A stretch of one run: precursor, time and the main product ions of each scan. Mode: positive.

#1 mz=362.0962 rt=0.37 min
97.0275 19
142.9992 19
145.0485 32
161.0269 21
170.0334 21
170.9966 32
182.0325 65
189.0073 20
191.0380 100
200.0456 24
201.0067 35
219.0170 25
237.0260 27
261.0280 79
263.0615 20
272.0619 19
279.0377 73
321.0494 28

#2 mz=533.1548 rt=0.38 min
170.0346 3
182.0326 15
191.0374 39
200.0439 24
209.0492 3
242.0534 5
261.0274 8
263.0586 25
272.0646 47
273.0640 3
279.0389 9
281.0707 21
321.0486 12
344.0869 11
353.0907 40
362.0959 100
363.0979 6
381.0685 5

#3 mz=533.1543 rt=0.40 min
182.0338 19
191.0388 38
200.0437 32
242.0517 4
261.0287 9
263.0597 24
272.0652 45
279.0388 11
281.0695 23
321.0483 15
323.0800 4
332.0844 5
344.0854 11
353.0905 36
362.0961 100
363.0622 4
363.0977 8
381.0731 4

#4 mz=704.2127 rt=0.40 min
145.0481 5
163.0595 18
272.0645 4
325.1123 6
353.0916 9
362.0960 44
363.0983 5
365.1053 100
366.1088 7

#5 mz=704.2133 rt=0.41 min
145.0492 4
163.0592 16
272.0646 5
325.1111 5
353.0903 7
362.0966 43
363.0988 4
365.1050 100
366.1081 8

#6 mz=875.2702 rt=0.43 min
353.0912 5
362.0965 100
363.0997 11
533.1533 11
533.6586 4

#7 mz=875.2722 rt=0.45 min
353.0907 4
362.0963 100
363.1000 8
533.1518 12
533.6546 5

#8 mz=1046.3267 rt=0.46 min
325.1141 6
362.0972 100
363.0970 9
365.1047 11
533.1541 39
533.6556 15
534.1514 5

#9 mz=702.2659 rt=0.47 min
145.0493 15
163.0597 40
164.0634 4
263.0601 4
272.0655 9
281.0716 7
325.1123 15
343.1225 4
344.0811 3
353.0916 15
362.0966 100
363.1000 6
365.1052 9

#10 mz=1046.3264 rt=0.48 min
163.0588 5
325.1127 6
362.0963 100
363.0991 10
365.1051 13
533.1552 41
533.6561 14
534.1577 3

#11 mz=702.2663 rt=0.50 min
127.0388 4
145.0489 15
163.0600 41
164.0638 3
263.0577 4
272.0651 12
281.0696 8
325.1128 19
343.1221 5
344.0872 4
353.0915 21
362.0968 100
363.0991 7
365.1051 9

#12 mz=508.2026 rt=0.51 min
107.0464 3
120.0808 100
121.0856 7
126.0535 4
148.0760 3
166.0851 56
200.0440 5
204.0884 4
365.1061 25

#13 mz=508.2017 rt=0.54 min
103.0562 4
103.1190 4
120.0809 100
121.0811 6
122.0881 8
131.0479 6
138.0545 10
149.0608 6
166.0859 84
167.0874 5
189.0024 4
207.0156 5
255.0687 5
261.0257 4
272.0681 5
321.0373 5
349.0837 4
365.1039 30

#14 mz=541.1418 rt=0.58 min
97.0282 10
145.0474 15
174.0527 10
216.9769 11
228.9824 10
261.0252 14
277.0005 100
278.0001 20
279.0349 15
280.0483 10
295.0109 12
337.0201 31
352.0693 11
365.1043 10
365.1823 9
379.0371 31
397.0430 32
439.0494 10

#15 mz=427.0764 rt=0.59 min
69.9740 5
138.0518 7
158.9945 8
170.9959 14
177.0065 6
185.0142 6
189.0080 6
191.0340 6
195.0163 6
201.0072 5
203.0206 13
219.0204 14
237.0311 16
261.0281 58
279.0386 100
280.0414 5
297.0440 7
321.0455 9

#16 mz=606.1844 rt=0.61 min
132.9660 6
182.0328 10
191.0374 26
255.0608 6
263.0557 14
264.0651 30
272.0644 14
279.0360 9
321.0546 11
321.0982 8
344.0873 7
353.0904 36
362.0949 100
363.0919 10
365.0979 7
435.1208 14
442.1357 6
604.1990 6

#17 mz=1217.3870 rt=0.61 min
163.0570 3
204.0892 6
325.1108 7
343.1189 9
362.0958 100
363.0965 6
364.1003 4
365.1047 9
366.1421 12
367.1403 3
533.1540 79
533.6567 35
534.1640 9
534.6541 4
704.2189 10
704.7100 9
876.2917 7

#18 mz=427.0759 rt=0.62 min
159.0042 7
162.0566 7
170.0329 6
170.9965 25
177.0018 8
185.0101 14
189.0062 15
195.0171 8
203.0222 13
207.0179 12
213.0069 17
219.0170 13
237.0303 16
238.0311 7
261.0271 61
262.0328 9
279.0390 100
362.1007 8

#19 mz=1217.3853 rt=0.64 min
163.0597 7
343.1196 6
362.0962 100
363.1003 4
365.1079 9
366.1413 5
512.2021 3
533.1521 77
533.6545 33
534.1551 12
702.2443 3
704.2066 7
704.7164 4
876.2979 5

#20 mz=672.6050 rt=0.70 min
170.0387 10
182.0323 9
191.0388 16
200.0394 11
242.0539 12
261.0317 11
263.0601 12
272.0658 27
276.9994 9
279.0365 9
281.0735 13
322.0508 9
344.0855 13
353.0917 28
362.0943 100
363.0953 9
393.0691 8
622.0322 19

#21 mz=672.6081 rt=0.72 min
182.0315 6
191.0373 16
200.0407 18
242.0541 5
261.0299 6
263.0589 25
272.0644 32
279.0378 10
281.0692 18
321.0507 12
344.0892 6
353.0907 25
362.0965 100
364.0914 6
365.1068 5
405.0720 5
483.1200 5
622.0269 9

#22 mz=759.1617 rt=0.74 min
204.0848 9
225.9914 10
243.0070 8
261.0287 28
279.0384 53
321.0484 100
322.0539 11
365.1087 13
393.0676 9
417.0452 41
419.0369 16
435.0637 32
437.0591 18
483.0991 97
484.1083 12
603.1454 55
604.1547 9
622.0237 8

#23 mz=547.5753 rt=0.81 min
97.0357 14
146.0587 14
170.9925 18
188.0681 23
195.0173 19
203.0191 17
219.0198 19
237.0586 17
253.0329 11
261.0283 100
279.0380 87
280.0426 15
355.0287 12
365.0968 17
367.9454 14
385.1017 10
475.9959 12
540.0126 18

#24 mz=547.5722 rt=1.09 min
163.0840 16
185.0136 17
185.0630 15
194.9958 15
219.0172 26
261.0287 91
279.0355 100
292.9747 18
297.0801 17
303.0658 16
309.1410 14
328.9583 18
336.9688 14
337.1023 47
347.9033 14
348.0243 17
494.0135 18
539.9926 19

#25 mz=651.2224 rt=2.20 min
273.0754 4
310.0336 4
327.9554 6
337.1033 100
338.1084 13
353.9331 4
378.9899 5
379.9850 5
426.4279 4
474.8678 4
477.9857 4
487.9009 4
500.4452 4
510.0040 6
542.0774 4
544.8896 4
622.0314 18

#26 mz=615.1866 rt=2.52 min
204.0399 5
266.9077 4
299.9207 3
301.0410 3
301.0739 11
302.0788 7
337.1058 100
338.1067 21
339.1125 4
359.8913 3
374.9734 4
413.5077 3
431.9307 3
438.9243 4
554.6136 3
594.8360 5

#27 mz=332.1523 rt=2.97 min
91.0519 8
105.0322 42
149.0591 100
150.0592 9
163.0147 4
174.0014 7
211.0916 5
211.8766 5
217.0835 6
227.0061 5
232.0639 6
259.1128 4
292.1144 6
293.1690 4
296.2029 7

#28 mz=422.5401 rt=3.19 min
112.9875 23
131.0024 36
153.0024 37
162.9840 27
167.0211 100
186.9190 21
198.9893 33
236.9368 25
238.9702 27
248.0566 32
254.0284 25
297.0798 21
297.1942 24
339.2233 21
340.9602 21
377.0142 23
392.9957 23
417.9773 25

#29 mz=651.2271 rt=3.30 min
105.0370 5
260.9641 5
269.0598 5
292.0666 6
310.9395 6
337.1050 100
338.1102 27
347.0419 5
453.3242 6
466.4649 5
469.1601 5
480.3900 6
517.0464 5
525.7381 5
563.0679 5
595.2950 5
602.0292 12
622.0164 7

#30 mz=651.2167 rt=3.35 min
197.1537 5
227.0119 4
240.9723 5
253.0485 5
330.9741 6
337.1049 100
338.1086 25
366.9099 5
409.4978 5
411.1675 5
413.8388 4
457.4650 4
481.7026 6
524.2676 5
583.2967 5
596.4627 5
622.0376 11
641.1035 5

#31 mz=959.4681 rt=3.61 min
143.1188 6
183.1485 20
189.0854 4
189.1221 6
211.1439 20
286.1765 100
287.1775 7
337.1071 4
385.2423 4
622.0367 4
788.3570 4
830.6414 4
858.3828 5
858.6671 5
858.9023 10
859.8864 3
887.9215 4
888.4084 4

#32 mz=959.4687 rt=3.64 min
140.0749 7
183.1434 11
189.1216 22
204.1013 7
211.1435 40
217.0840 7
219.0918 6
286.1760 100
287.1791 8
288.1801 11
533.9160 7
622.0253 12
698.0432 7
738.1865 7
804.8716 8
858.4254 11
858.9149 9
859.1640 12

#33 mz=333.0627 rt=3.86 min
95.0928 8
105.0349 34
145.0164 6
149.0587 100
156.0063 10
221.0067 6
232.0929 6
237.1126 6
250.0167 7
265.0979 7
267.0859 7
294.9146 7
295.9320 8
313.0873 6
328.8506 6
329.1321 6
331.2136 14
333.0650 52

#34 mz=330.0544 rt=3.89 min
105.0334 43
134.0641 7
149.0593 100
150.0626 6
164.9836 7
179.0401 8
181.0457 7
182.9491 7
218.9884 9
227.1411 6
229.0766 8
240.1458 7
240.9983 7
255.0944 9
257.1694 8
295.2010 6
313.2069 15
319.1405 6

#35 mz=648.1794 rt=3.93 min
215.0214 6
260.1320 4
333.0625 59
334.0665 5
335.0542 4
337.1050 100
338.1075 13
339.1102 4
340.9978 4
385.0510 5
386.9496 3
423.5091 4
429.9853 4
453.0266 4
453.1488 4
468.1558 4
521.2333 3
534.9028 3

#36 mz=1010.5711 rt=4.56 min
143.1166 55
169.1321 86
197.1292 85
205.1185 64
252.1102 46
280.1649 52
325.1845 100
396.2273 60
426.2352 66
448.2298 48
509.3122 46
519.2612 45
566.3371 45
572.3340 57
572.8226 60
622.3979 69
729.3967 58
862.4802 45

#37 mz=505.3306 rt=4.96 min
167.0229 10
169.9971 8
214.8800 6
218.9752 6
221.1109 8
235.0770 6
260.9561 9
295.1964 10
319.2004 7
331.2258 6
339.1167 6
357.2293 7
377.9309 7
407.0594 8
416.0657 6
419.0056 6
487.0659 7
505.3360 100

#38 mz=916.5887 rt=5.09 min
183.1475 74
198.1243 18
211.1441 47
212.1396 21
226.1178 100
227.1230 23
282.1817 19
283.1418 18
323.1698 27
339.2024 20
354.1778 43
436.2425 19
448.2295 18
453.2443 22
511.2866 17
624.3723 27
697.3636 18
729.4095 23

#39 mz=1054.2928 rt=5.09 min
169.0970 18
169.1332 18
183.1460 17
197.1294 21
198.1250 26
211.1436 28
226.1183 100
280.1630 20
294.1856 20
309.1548 27
323.1724 25
327.1663 23
354.1774 29
367.2338 20
436.2601 19
511.2878 17
624.3758 22
713.3656 18

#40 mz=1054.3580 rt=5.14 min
166.0854 18
183.1473 28
184.1508 14
197.1266 20
198.1243 21
211.1427 28
226.1189 100
226.1552 12
305.1624 13
323.1736 27
325.1859 15
351.2058 13
354.1792 25
436.2524 26
453.2456 20
624.3741 24
729.4096 14
862.4846 13

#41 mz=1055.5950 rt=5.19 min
183.1497 59
197.1275 31
203.1213 34
211.1437 38
226.1176 100
231.1131 18
282.1798 22
310.2169 24
323.1767 32
354.1763 29
426.2325 18
436.2525 37
453.2469 22
507.2237 19
511.2882 22
598.3036 19
624.3665 30
697.3641 18

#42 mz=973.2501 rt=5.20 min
129.1021 32
155.1175 50
183.1494 73
197.1284 24
198.1255 23
203.1208 39
211.1427 54
226.1181 100
323.1697 46
327.1660 31
354.1774 40
436.2534 35
507.2210 24
525.3377 24
533.3070 24
624.3740 26
697.3647 31
729.4056 27

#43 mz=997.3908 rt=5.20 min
110.0697 25
183.1482 82
198.1240 23
211.1434 42
226.1195 100
268.1256 38
286.1386 22
323.1727 51
327.1629 29
354.1774 36
381.2088 28
382.2169 25
399.2226 32
507.2326 27
511.2890 23
598.3111 23
624.3704 44
697.3723 28

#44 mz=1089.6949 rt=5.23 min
183.1474 88
198.1233 28
205.1167 31
226.1190 100
268.1284 57
286.1395 54
323.1720 40
327.1689 29
354.1756 42
371.2285 39
381.2137 45
399.2211 45
436.2575 45
452.2868 26
470.2409 35
511.2875 38
624.3725 34
946.5400 32

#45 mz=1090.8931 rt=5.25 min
183.1490 31
198.1253 32
211.1452 45
217.1306 24
226.1188 100
268.1282 44
286.1475 39
309.1552 23
323.1691 26
327.1647 30
354.1756 41
371.2241 31
382.2197 36
399.2232 42
436.2492 22
508.2285 23
624.3727 25
862.4715 27

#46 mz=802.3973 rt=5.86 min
151.0090 3
220.0370 25
250.0490 5
268.0543 3
337.2729 100
338.2756 27
556.3045 7
557.3067 6
586.3074 4

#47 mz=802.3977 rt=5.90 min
116.9870 5
220.0386 40
250.0463 11
263.2354 5
268.0601 8
276.0786 3
322.9454 4
337.2723 100
338.2773 23
339.2747 4
386.9894 4
401.1010 3
412.9836 6
466.1519 4
526.2258 3
556.3009 10
766.3849 4
784.3699 3

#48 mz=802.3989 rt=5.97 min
122.0592 7
140.0688 7
152.0716 22
188.0918 11
220.0361 10
294.0727 7
337.2718 100
338.2785 21
350.1431 8
478.2990 8
538.2935 17
556.3019 75
557.3047 28
568.3025 6
586.3176 15
604.3262 10
766.3730 7
802.3985 9

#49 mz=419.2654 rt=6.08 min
211.1010 9
229.1114 14
247.1210 51
248.1263 4
265.1328 100
266.1366 8
267.1376 4
283.1417 8

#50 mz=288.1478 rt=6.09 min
91.0524 3
102.9468 6
112.9750 4
136.0367 3
149.0129 3
150.9659 3
151.0198 5
165.0079 6
179.0251 3
211.0986 31
212.1034 5
225.0625 4
229.1129 15
247.1225 66
249.1505 4
265.1314 100
266.1329 10
283.1412 19

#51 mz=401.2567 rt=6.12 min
211.1010 9
229.1103 25
247.1205 50
248.1233 5
249.1561 4
265.1313 100
266.1346 12
283.1432 14

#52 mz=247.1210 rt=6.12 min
131.0042 6
177.9600 6
179.0374 6
191.0188 7
197.0144 6
206.1539 8
211.0987 31
215.0180 7
229.1106 21
230.1133 9
231.1406 6
231.2847 7
235.0264 9
235.0858 7
247.1231 100

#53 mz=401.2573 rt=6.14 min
113.9651 3
115.9578 3
149.0600 6
211.1008 9
229.1110 13
247.0804 6
247.1210 47
247.2362 3
248.1252 5
249.1528 7
265.1317 100
266.1322 9
267.1326 3
283.1413 12
309.1672 4
393.9657 3

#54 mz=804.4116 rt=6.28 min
106.0633 8
140.0737 6
152.0728 14
188.0881 8
220.0408 16
294.0787 6
339.2885 100
340.2921 21
408.0738 7
481.3140 6
540.3076 25
558.3187 48
559.3200 21
585.6484 5
588.3261 11
606.3433 7
622.0347 10
630.0268 8

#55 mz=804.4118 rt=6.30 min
106.0792 7
140.0641 6
152.0691 8
170.0805 8
188.0921 11
220.0385 18
339.2880 100
340.2890 25
347.2106 9
402.1773 8
406.1301 7
445.9065 6
540.3131 24
558.3181 53
559.3446 17
560.3240 9
588.3241 13
622.0378 12

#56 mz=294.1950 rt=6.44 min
91.0566 8
95.0852 11
98.9849 7
112.0288 11
112.9927 8
131.0013 36
149.0130 28
167.0221 57
167.0521 7
185.0324 9
219.1701 7
223.0505 20
239.1300 26
240.1380 7
257.1425 41
257.2072 8
275.1511 100
276.1562 17

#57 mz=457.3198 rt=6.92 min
239.1329 13
257.1425 20
275.1526 100
276.1556 10
277.1852 4
293.1641 42
294.1667 5
311.1759 4

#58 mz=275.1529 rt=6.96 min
84.9582 1
128.9822 1
146.9964 1
157.0530 1
165.0391 1
197.0958 1
223.0851 2
223.1569 1
239.1337 15
240.1367 2
241.1665 1
249.1640 1
257.1421 25
257.2725 1
258.1451 4
259.1755 1
275.1530 100

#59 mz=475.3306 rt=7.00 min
239.1313 13
257.1420 21
258.1480 4
275.1527 100
276.1567 10
293.1631 62
294.1688 5
311.1718 8

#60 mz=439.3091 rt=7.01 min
239.1308 13
257.1436 24
258.1458 4
275.1527 100
276.1563 14
293.1624 40
294.1675 5
311.1738 7

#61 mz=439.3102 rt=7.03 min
239.1342 13
257.1422 23
258.1460 7
275.1531 100
276.1575 13
293.1623 46
294.1699 8
311.1736 8

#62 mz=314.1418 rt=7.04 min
81.9631 3
105.0336 21
148.9628 3
149.0058 4
149.0599 31
149.0966 3
182.0366 4
223.1510 4
239.1295 15
240.1344 3
251.0747 4
257.1427 37
269.0897 8
271.1000 5
273.1169 3
275.1529 100
293.1665 30
311.1725 6

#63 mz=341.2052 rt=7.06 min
105.0337 11
116.9773 16
130.9994 15
140.0004 15
151.0222 9
158.9977 8
168.9919 9
179.0034 10
237.0800 10
239.1371 12
240.1383 15
257.1399 29
275.1513 100
276.1514 19
293.1597 39
311.1708 12
339.2138 10
341.2066 43

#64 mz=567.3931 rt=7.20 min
265.1517 6
266.1446 3
267.1633 16
283.1577 21
285.1712 31
286.1779 4
301.1689 34
302.1707 4
303.1837 100
304.1877 16
321.1969 21
322.1958 3
326.1986 3
341.2033 6
359.2109 3
567.3943 11

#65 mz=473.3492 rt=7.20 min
112.0271 14
131.0000 17
149.0114 22
167.0241 29
217.1274 41
223.0492 73
226.1315 8
267.1603 17
285.1741 33
285.2414 16
303.1833 100
304.1857 21
321.1958 24
322.2257 49
322.7271 18
359.2104 61
360.2159 14
377.2201 56

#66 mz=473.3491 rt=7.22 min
112.0287 16
131.0016 13
149.0123 32
167.0230 33
217.1257 43
223.0497 83
226.1335 9
267.1609 17
285.1720 38
285.2412 7
303.1843 100
304.1875 11
321.1959 29
322.2252 64
322.7288 20
359.2088 58
360.2161 10
377.2231 42

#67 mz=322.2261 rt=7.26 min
112.0268 5
130.9995 26
147.1151 6
149.0118 17
167.0197 20
185.0333 5
211.2031 7
223.0533 20
231.0997 6
267.1660 14
281.1221 5
283.1588 5
285.1715 18
285.2417 8
286.1744 7
303.1848 100
304.1877 14
305.1913 7

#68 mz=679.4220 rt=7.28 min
267.1616 14
285.1736 28
303.1834 100
304.1863 13
321.1934 20
341.2003 25
359.2097 42
360.2095 7
365.1403 5
375.2482 10
376.2493 5
377.2209 12
395.1870 7
551.3931 8
569.4086 21
570.4107 5
588.4276 5
622.0358 7

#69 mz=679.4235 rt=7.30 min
267.1623 13
285.1734 23
303.1841 100
304.1893 13
321.1956 20
337.1053 5
341.1989 28
359.2098 37
360.2149 5
365.1370 6
375.2472 7
377.1779 6
377.2218 17
395.1843 5
551.3961 8
569.4075 26
570.4168 6
622.0269 5

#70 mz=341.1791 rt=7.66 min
105.0331 25
132.9963 9
146.9956 8
155.0348 15
183.0324 10
187.0272 10
189.0420 15
201.0467 17
205.0468 10
211.0593 8
224.0683 8
229.0764 9
234.0826 9
241.0754 14
251.0931 12
252.1499 8
283.2587 12
341.1788 100

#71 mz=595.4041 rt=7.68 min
317.1785 72
318.1821 14
335.1893 100
336.1920 17

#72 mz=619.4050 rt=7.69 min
289.9426 5
317.1794 6
331.9517 5
341.1794 100
342.1830 20
351.9578 5
359.1874 17
393.9718 17
395.9679 5
413.9769 14
415.9714 12
455.9884 14
457.9854 6
475.9910 16
477.9892 28
540.0069 77
541.0103 6
558.0185 22

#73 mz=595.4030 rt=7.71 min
301.2010 4
317.1785 83
318.1813 14
335.1890 100
336.1926 18
337.1947 4
353.2017 4

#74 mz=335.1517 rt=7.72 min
131.0026 20
140.9835 40
142.9786 12
142.9977 12
149.0603 15
153.9927 16
156.9890 15
165.0037 14
167.0010 22
171.0011 17
174.9919 14
185.0110 19
189.0064 32
225.0474 11
227.0551 17
317.1786 100
318.1832 19
333.1586 17

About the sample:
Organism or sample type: Homo sapiens
Acquired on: maXis
Clinical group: healthy
Method: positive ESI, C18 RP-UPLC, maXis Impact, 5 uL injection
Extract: methanol-water (4:1)
Material: breast milk
Keywords: breast milk, GNPS, SEED CMI
